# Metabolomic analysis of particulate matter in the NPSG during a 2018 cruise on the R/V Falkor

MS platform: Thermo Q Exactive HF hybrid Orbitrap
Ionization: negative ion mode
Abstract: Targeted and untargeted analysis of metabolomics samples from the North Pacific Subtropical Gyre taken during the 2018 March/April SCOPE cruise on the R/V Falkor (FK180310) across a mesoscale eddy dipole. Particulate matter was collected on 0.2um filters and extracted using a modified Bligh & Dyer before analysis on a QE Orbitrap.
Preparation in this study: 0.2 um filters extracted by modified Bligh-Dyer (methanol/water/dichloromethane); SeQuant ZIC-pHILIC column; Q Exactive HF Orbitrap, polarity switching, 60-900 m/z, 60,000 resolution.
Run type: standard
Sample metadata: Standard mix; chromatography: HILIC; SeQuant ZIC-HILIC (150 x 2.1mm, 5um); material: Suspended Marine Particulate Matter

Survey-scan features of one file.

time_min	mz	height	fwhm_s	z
0.10	116.927	7.6e7	3	-
0.10	107.035	1.5e7	3	-
0.10	83.024	1.4e7	3	-
0.10	68.013	8.9e6	3	-
0.10	145.051	5.7e6	4	-
0.10	122.035	5.7e6	3	-
0.10	131.035	4.5e6	4	-
0.10	136.051	4.5e6	3	-
0.10	82.029	4.4e6	4	-
0.10	99.925	4.2e6	5	-
0.10	95.024	3.1e6	3	-
0.10	85.998	3.0e6	3	-
0.10	98.024	2.8e6	3	-
0.10	157.051	2.5e6	3	-
0.10	108.019	2.4e6	3	-
0.10	86.024	2.3e6	3	-
0.10	137.035	2.1e6	3	-
0.10	171.067	2.1e6	3	-
0.10	159.067	2.0e6	3	-
0.10	96.959	1.8e6	4	-
0.10	111.019	1.8e6	3	-
0.10	96.008	1.7e6	3	-
0.10	152.046	1.4e6	5	-
0.10	150.030	1.4e6	4	-
0.10	114.019	1.1e6	4	-
0.10	94.029	9.7e5	4	-
0.10	138.030	9.6e5	6	-
0.10	140.046	9.3e5	3	-
0.10	173.082	8.4e5	5	-
0.11	75.008	2.5e6	5	-
0.11	72.992	1.6e6	5	-
0.13	61.987	2.4e7	5	-
0.13	157.123	1.4e7	4	1
0.13	143.107	4.2e6	4	-
0.13	171.138	4.0e6	4	1
0.13	115.075	3.6e6	4	1
0.13	112.985	3.4e6	4	-
0.13	171.102	2.5e6	4	-
0.13	242.176	2.5e6	4	-
0.13	514.285	2.1e6	4	-
